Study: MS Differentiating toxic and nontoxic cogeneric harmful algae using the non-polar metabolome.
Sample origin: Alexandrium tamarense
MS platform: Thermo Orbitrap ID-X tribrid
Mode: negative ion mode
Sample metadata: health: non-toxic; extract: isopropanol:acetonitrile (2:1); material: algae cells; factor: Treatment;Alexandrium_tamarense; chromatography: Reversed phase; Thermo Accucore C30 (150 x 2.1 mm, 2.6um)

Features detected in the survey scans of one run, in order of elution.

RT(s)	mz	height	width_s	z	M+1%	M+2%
314	749.534	1.9e5	4	1	43	-
314	638.536	1.7e5	4	1	41	-
314	511.485	1.3e5	3	1	43	-
314	411.384	1.1e5	6	-	-	-
314	574.497	9.6e4	4	-	-	-
314	1253.974	5.4e5	3	1	75	36
314	731.594	1.4e5	3	1	42	-
314	1044.600	1.3e5	4	1	80	-
314	1252.977	1.3e5	2	-	-	-
314	1086.648	1.2e5	2	-	-	-
314	1623.254	1.1e5	3	1	100	-
314	844.571	1.1e5	4	1	57	-
314	940.645	1.0e5	4	1	60	-
314	620.526	9.7e4	3	-	-	-
314	598.516	9.6e4	2	-	-	-
315	1018.661	4.8e5	4	1	62	25
315	1490.058	3.8e5	2	1	113	77
315	635.489	2.7e5	3	1	34	-
315	1035.643	2.0e5	4	1	83	-
315	1279.973	1.6e5	3	1	85	38
315	1115.608	1.5e5	3	1	77	-
315	1023.447	1.4e5	2	-	-	-
315	801.565	1.1e5	4	-	-	-
315	727.494	9.7e4	4	-	-	-
315	451.002	9.6e4	13	-	-	-
315	668.547	5.9e5	4	1	50	-
315	983.539	4.3e5	3	1	74	21
315	747.484	4.2e5	4	1	52	-
315	1626.110	4.1e5	3	1	132	81
315	1542.022	2.1e5	2	1	75	-
315	986.558	2.1e5	3	1	94	-
315	1975.183	1.8e5	2	1	181	89
315	1025.444	9.9e4	2	-	-	-
316	1684.082	1.8e5	4	1	109	79
316	746.487	1.3e5	4	-	-	-
317	1859.205	3.1e5	4	1	135	89
317	826.569	2.1e5	7	1	49	-
317	972.524	1.6e5	2	-	-	-
317	1931.051	1.5e5	7	-	-	-
317	669.467	1.5e5	3	-	-	-
317	1036.530	9.9e4	6	-	-	-
318	970.518	5.3e5	3	-	-	-
318	793.474	1.3e5	3	-	-	-
318	1065.513	2.9e5	5	1	61	-
318	200.859	1.7e5	5	-	-	-
318	1700.096	1.6e5	6	-	-	-
318	1933.055	1.3e5	3	-	-	-
318	1025.520	1.2e5	6	-	-	-
318	946.193	1.1e5	7	-	-	-
318	962.979	9.8e4	7	-	-	-
318	764.581	9.7e4	7	-	-	-
319	1836.062	3.9e5	6	1	118	-
319	1053.455	1.8e5	3	-	-	-
319	1050.546	1.2e5	6	-	-	-
319	1930.049	1.1e5	6	-	-	-
319	619.019	1.0e5	9	-	-	-
320	997.519	2.4e5	7	1	91	-
320	951.514	2.3e5	4	1	77	-
320	1027.494	2.2e5	4	1	80	-
320	945.203	1.8e5	6	-	-	-
320	961.963	1.6e5	7	-	-	-
320	1041.509	1.9e5	4	1	55	-
320	1303.816	1.5e5	4	-	-	-
320	1051.549	1.3e5	6	-	-	-
321	1023.522	6.3e5	4	1	40	-
321	1008.535	2.1e5	6	1	82	-
321	1699.091	1.8e5	3	-	-	-
321	1932.053	1.4e5	7	-	-	-
321	1634.161	1.2e5	3	1	101	-
322	994.634	2.2e5	3	1	69	-
322	664.309	1.5e5	4	-	-	-
322	884.564	3.2e5	6	1	55	-
322	1403.848	1.9e5	3	1	120	43
322	722.503	1.5e5	3	-	-	-
323	1518.061	2.4e5	3	1	77	-
323	598.497	1.4e5	3	-	-	-
323	900.658	4.5e5	5	1	59	28
323	800.626	2.1e5	3	-	-	-
323	570.510	1.6e5	3	-	-	-
323	844.608	1.1e5	3	-	-	-
324	728.516	5.2e5	6	-	-	-
324	1741.102	3.1e5	3	1	121	-
324	159.975	1.7e5	4	-	-	-
324	667.515	1.4e5	3	-	-	-
324	1832.054	1.3e5	3	1	95	-
324	856.608	1.2e5	6	-	-	-
324	1534.057	1.1e5	3	1	82	-
324	675.476	5.8e5	4	1	36	30
324	797.500	5.5e5	5	1	38	12
324	929.493	5.5e5	4	1	66	24
324	685.505	3.6e5	3	1	52	-
324	173.435	3.1e5	9	-	-	-
324	924.507	2.2e5	3	-	-	-
324	1852.049	2.1e5	5	1	76	40
324	843.489	1.8e5	4	1	58	-
324	616.507	1.3e5	3	-	-	-
324	1061.623	1.3e5	9	1	57	-
324	1354.006	1.3e5	7	1	77	-
324	1052.528	1.2e5	5	1	67	-
324	159.979	1.1e5	8	-	-	-
325	986.513	4.3e5	4	1	91	29
325	626.536	3.5e5	4	1	42	-
325	986.541	3.0e5	8	1	32	-
325	1869.054	2.2e5	6	-	-	-
325	864.485	1.9e5	3	-	-	-
325	796.503	1.8e5	5	-	-	-
325	156.066	1.6e5	9	-	-	-
325	775.512	1.6e5	4	1	51	-
325	746.502	1.5e5	5	-	-	-
325	1608.041	1.3e5	6	-	-	-
325	1276.891	1.2e5	7	-	-	-
325	1013.514	1.2e5	7	1	98	-
325	168.836	1.1e5	6	-	-	-
325	1015.566	1.0e5	4	-	-	-
325	991.506	5.6e5	7	1	65	21
325	1848.044	3.4e5	3	1	148	-
325	702.495	1.6e5	7	-	-	-
325	173.435	1.5e5	13	-	-	-
325	923.511	1.3e5	8	-	-	-
325	864.475	1.3e5	6	-	-	-
326	1908.065	3.4e5	6	1	152	-
326	924.519	2.0e5	4	1	41	37
326	1002.554	1.6e5	5	-	-	-
326	719.483	1.3e5	5	-	-	-
326	923.519	1.1e5	5	-	-	-
326	917.485	1.1e5	6	1	66	-
326	172.830	1.1e5	7	-	-	-
326	896.512	1.0e5	4	-	-	-
327	869.561	3.8e5	7	1	39	-
327	692.603	2.7e5	5	-	-	-
327	999.534	2.3e5	7	-	-	-
327	1870.056	1.9e5	5	-	-	-
327	1640.056	1.3e5	4	-	-	-
327	1625.050	1.2e5	6	-	-	-
327	711.520	1.1e5	6	-	-	-
327	156.981	1.0e5	9	-	-	-
327	925.504	9.9e4	5	1	76	-
327	791.545	3.4e5	6	1	51	41
327	170.833	1.2e5	7	-	-	-
327	1838.062	1.1e5	4	1	151	-
328	985.545	6.5e5	3	-	-	-
328	1636.047	5.7e5	4	1	115	81
328	1892.069	5.1e5	4	1	150	-
328	1081.523	1.2e5	5	-	-	-
328	691.599	4.5e5	6	-	-	-
328	701.492	2.0e5	4	-	-	-
328	993.512	1.1e5	4	-	-	-
328	903.618	1.1e5	4	1	50	-
329	1289.905	5.0e5	4	1	85	29
329	467.284	4.7e5	6	1	31	-
329	1039.518	2.9e5	3	-	-	-
329	1295.893	2.6e5	6	-	-	-
329	1762.094	2.5e5	3	1	126	92
329	1306.903	2.2e5	4	1	56	-
329	1011.571	1.9e5	8	1	57	-
329	1041.581	1.4e5	7	1	94	-
329	958.520	1.4e5	3	-	-	-
329	957.517	1.4e5	3	-	-	-
329	1642.142	1.0e5	3	1	81	-
329	825.498	2.8e5	6	1	67	-
329	1000.537	1.7e5	7	-	-	-
329	1305.900	1.7e5	6	-	-	-
329	1059.494	1.6e5	7	1	102	-
329	1236.898	1.4e5	4	-	-	-
329	1876.040	1.4e5	4	1	137	-
329	1235.895	1.1e5	4	-	-	-
329	268.986	9.5e4	17	-	-	-
330	633.557	5.3e5	4	1	43	-
330	1273.874	3.8e5	4	1	107	46
330	981.523	2.0e5	11	1	73	-
330	1619.040	1.4e5	3	-	-	-
330	785.603	1.1e5	5	-	-	-
330	754.531	2.1e5	4	-	-	-
330	854.558	1.3e5	4	1	53	-
330	1051.528	1.2e5	12	-	-	-
331	837.568	6.5e5	4	1	55	17
331	881.575	5.5e5	4	1	63	23
331	827.539	4.1e5	5	1	68	33
331	1019.501	2.8e5	4	1	67	-
331	954.515	2.2e5	4	-	-	-
331	823.515	1.9e5	4	1	60	-
331	951.545	4.9e5	4	1	72	20
331	880.578	1.5e5	4	-	-	-
331	537.018	9.9e4	19	-	-	-
332	248.961	1.8e5	7	-	-	-
332	947.678	1.1e5	4	1	72	-
333	483.009	1.0e5	24	-	-	-
333	351.008	9.9e4	10	-	-	-
333	299.099	3.0e5	10	-	-	-
333	373.010	1.9e5	18	-	-	-
333	345.104	1.6e5	11	-	-	-
333	212.911	1.2e5	6	-	-	-
333	419.032	1.1e5	9	-	-	-
333	273.017	9.6e4	18	-	-	-
333	218.989	9.6e4	13	-	-	-
334	204.989	1.3e5	16	-	-	-
334	1035.532	2.1e5	4	1	82	-
335	1009.555	3.6e5	6	1	85	-
335	884.564	1.8e5	5	1	64	-
335	391.001	1.3e5	17	-	-	-
335	387.026	1.2e5	16	-	-	-
335	986.540	4.1e5	3	1	58	-
335	970.546	2.9e5	3	1	34	-
335	789.565	2.8e5	4	1	43	-
335	293.176	2.2e5	10	1	25	-
335	696.471	2.1e5	3	-	-	-
335	759.488	1.6e5	3	1	40	-
335	308.998	1.3e5	18	-	-	-
336	628.484	5.5e5	3	1	18	-
336	1153.942	4.3e5	2	1	66	28
336	645.495	2.0e5	5	1	40	-
336	1765.951	1.3e5	13	-	-	-
336	745.610	3.0e5	3	1	49	-
336	1088.664	2.3e5	8	1	73	-
336	1265.983	1.3e5	25	-	-	-
336	469.030	1.2e5	19	-	-	-
336	465.018	1.0e5	17	-	-	-
337	455.014	1.2e5	20	-	-	-
337	505.011	9.7e4	19	-	-	-
338	610.541	1.5e5	5	1	40	-
338	787.594	1.3e5	4	1	73	-
338	1023.686	9.8e4	7	-	-	-
338	569.022	9.7e4	13	-	-	-
339	942.661	3.4e5	7	1	75	34
339	1928.367	1.3e5	6	1	110	76
340	405.017	1.5e5	17	-	-	-
340	1121.694	1.1e5	6	1	69	39
340	1022.683	3.3e5	7	-	-	-
340	473.005	1.0e5	15	-	-	-
341	847.538	6.8e5	4	1	51	17
341	682.563	5.4e5	6	1	38	10
341	654.500	2.0e5	4	-	-	-
341	987.561	1.9e5	3	-	-	-
341	986.558	1.5e5	3	-	-	-
341	1006.003	3.6e5	4	1	82	24
341	981.560	1.4e5	5	1	77	-
341	759.626	1.1e5	3	-	-	-
342	830.592	5.2e5	4	1	54	18
342	1247.310	4.3e5	4	1	116	106
342	1467.049	1.8e5	4	-	-	-
342	595.541	1.5e5	3	-	-	-
342	337.029	1.0e5	16	-	-	-
342	751.584	1.0e5	3	-	-	-
342	955.535	9.7e4	6	-	-	-
342	737.536	9.7e4	2	-	-	-
343	515.472	6.0e5	3	1	32	26
343	639.477	5.8e5	3	1	35	-
343	1464.042	5.0e5	6	1	106	-
343	591.404	3.4e5	4	1	38	-
343	845.588	2.9e5	3	1	47	-
343	547.399	2.5e5	3	-	-	-
343	542.492	2.0e5	3	-	-	-
343	723.484	1.4e5	3	1	42	-
343	969.561	1.3e5	5	-	-	-
343	565.405	4.6e5	3	1	36	-
343	564.408	2.9e5	3	1	34	58
343	590.408	2.3e5	3	1	27	55
343	767.571	2.1e5	3	-	-	-
343	521.399	1.3e5	4	-	-	-
344	891.578	2.8e5	3	1	51	25
344	851.514	9.7e4	3	-	-	-
344	848.348	4.9e5	3	1	44	-
344	896.509	2.3e5	6	-	-	-
344	1891.232	1.7e5	4	1	123	-
345	1054.529	5.4e5	8	1	33	-
345	1000.529	5.4e5	6	1	76	-
345	976.512	4.0e5	6	1	31	-
345	1466.047	3.3e5	6	-	-	-
345	961.496	2.2e5	4	1	82	-
345	1038.546	1.4e5	7	-	-	-
345	1672.913	1.2e5	3	-	-	-
345	742.530	1.2e5	4	1	62	-
345	1101.522	2.7e5	7	1	44	-
345	982.529	1.7e5	4	-	-	-
345	1007.484	1.4e5	4	1	99	-
345	1081.560	1.2e5	8	-	-	-
345	1994.077	9.8e4	4	-	-	-
346	1054.537	3.1e5	5	1	59	-
346	200.859	1.9e5	8	-	-	-
346	1083.465	1.8e5	5	1	95	34
346	1058.506	1.7e5	6	-	-	-
346	1134.534	1.7e5	6	-	-	-
346	1071.520	1.5e5	6	1	81	-
346	1083.534	1.2e5	7	-	-	-
346	1116.543	1.2e5	8	-	-	-
346	1113.499	1.1e5	3	-	-	-
346	938.538	1.1e5	5	-	-	-
346	628.552	3.6e5	6	1	46	-
346	1095.523	3.2e5	7	1	67	-
346	173.435	2.8e5	5	-	-	-
346	1673.918	1.7e5	4	1	71	-
346	1990.071	1.7e5	6	1	161	-
346	1232.720	1.3e5	6	-	-	-
346	1320.919	1.3e5	3	-	-	-
346	992.375	1.1e5	6	-	-	-
346	974.818	1.1e5	6	-	-	-
347	691.501	1.3e5	4	-	-	-
347	1568.099	1.0e5	3	-	-	-
348	1897.087	3.3e5	4	1	68	-
348	1057.504	1.7e5	7	-	-	-
348	1027.529	1.5e5	7	1	83	-
348	1115.509	1.0e5	6	-	-	-
348	1041.498	9.8e4	7	1	67	-
348	1100.520	6.2e5	7	-	-	-
348	158.975	5.2e5	2	-	-	-
348	1231.718	1.5e5	7	-	-	-
348	1132.471	1.2e5	6	-	-	-
348	1084.537	1.1e5	7	-	-	-
349	1909.064	1.9e5	6	1	93	66
349	1896.084	1.5e5	8	-	-	-
349	1133.531	1.5e5	7	-	-	-
349	1080.557	1.4e5	8	-	-	-
349	1197.543	1.2e5	6	-	-	-
349	826.608	1.2e5	4	-	-	-
349	1549.084	6.4e5	4	1	124	86
349	1119.515	3.2e5	10	1	86	29
350	173.436	2.0e5	6	-	-	-
350	1115.540	1.5e5	8	-	-	-
350	1039.549	1.1e5	7	-	-	-
350	600.512	4.9e5	6	1	39	35
350	323.013	1.4e5	3	-	-	-
350	825.604	1.3e5	8	-	-	-
350	320.998	1.0e5	5	-	-	-
351	627.531	1.4e5	4	1	39	-
351	988.710	1.1e5	6	1	71	-
351	1906.050	1.0e5	4	1	180	-
351	749.499	5.6e5	5	1	51	14
351	805.580	4.4e5	6	1	28	-
351	748.503	2.4e5	4	-	-	-
351	1575.053	9.9e4	3	-	-	-
352	967.509	6.1e5	6	1	65	-
352	921.503	3.2e5	6	1	74	-
352	242.987	9.9e4	21	-	-	-
353	987.561	2.3e5	3	1	46	-
353	775.621	2.0e5	5	1	46	-
353	1016.569	1.3e5	8	-	-	-
353	1009.555	1.7e5	7	1	76	-
353	1576.048	1.6e5	4	1	128	62
353	1258.004	1.3e5	4	1	79	-
354	1662.873	3.9e5	3	1	109	56
354	953.530	3.9e5	4	1	67	17
354	680.515	2.8e5	6	-	-	-
354	1053.533	2.6e5	3	-	-	-
354	981.561	2.6e5	5	1	89	-
354	551.517	2.2e5	3	1	45	-
354	1043.597	1.9e5	8	1	93	-
354	1008.502	1.7e5	4	-	-	-
354	1265.983	1.1e5	22	-	-	-
354	1396.766	1.1e5	4	1	57	-
354	836.313	1.0e5	6	-	-	-
354	1095.715	9.8e4	7	1	66	-
354	159.975	6.6e5	7	-	-	-
354	1957.072	3.1e5	4	1	135	-
354	156.981	2.8e5	6	-	-	-
354	1086.518	2.6e5	5	1	88	30
354	1123.710	2.6e5	4	1	53	32
354	608.526	1.8e5	6	-	-	-
354	170.833	1.5e5	5	-	-	-
354	1320.685	1.1e5	4	-	-	-
354	741.320	1.1e5	2	-	-	-
354	413.005	1.1e5	3	-	-	-
354	467.014	1.0e5	14	-	-	-
354	817.580	9.9e4	12	-	-	-
355	1009.504	1.7e5	4	1	53	-
355	248.961	1.4e5	18	-	-	-
355	1013.577	1.3e5	5	-	-	-
355	671.483	1.2e5	5	-	-	-
355	579.027	1.1e5	6	-	-	-
355	971.529	1.1e5	6	-	-	-
355	1002.536	4.8e5	4	1	73	26
355	699.568	1.1e5	5	-	-	-
356	672.871	2.5e5	4	2	63	-
356	1012.538	1.3e5	4	2	91	-
356	951.513	1.1e5	6	1	79	-
356	883.524	5.7e5	4	1	69	13
356	1368.732	4.5e5	5	1	78	32
356	1382.750	2.0e5	4	1	88	-
356	1848.045	9.8e4	4	1	164	-
358	912.504	3.2e5	4	1	39	-
358	1027.566	1.7e5	5	1	91	-
358	899.474	1.7e5	3	1	60	37
358	1863.062	2.3e5	3	1	69	56
358	1774.009	2.3e5	3	1	118	-
358	1097.698	1.7e5	4	1	82	36
358	1023.480	1.3e5	6	1	95	-
358	1862.059	1.2e5	3	-	-	-
359	977.490	4.5e5	6	1	62	22
359	1109.773	1.4e5	4	1	80	-
359	1065.543	2.4e5	7	1	79	33
359	373.010	1.8e5	22	-	-	-
359	1111.533	1.0e5	7	1	86	-
360	1252.777	1.6e5	6	1	75	32
360	809.609	1.3e5	8	1	55	-
361	1145.731	2.8e5	6	1	78	41
361	259.002	1.5e5	22	-	-	-
361	1043.684	1.1e5	4	1	61	-
362	1109.554	3.4e5	4	1	79	36
362	986.541	2.9e5	5	1	87	29
362	1947.157	1.4e5	3	1	76	51
363	998.577	2.9e5	5	1	55	37
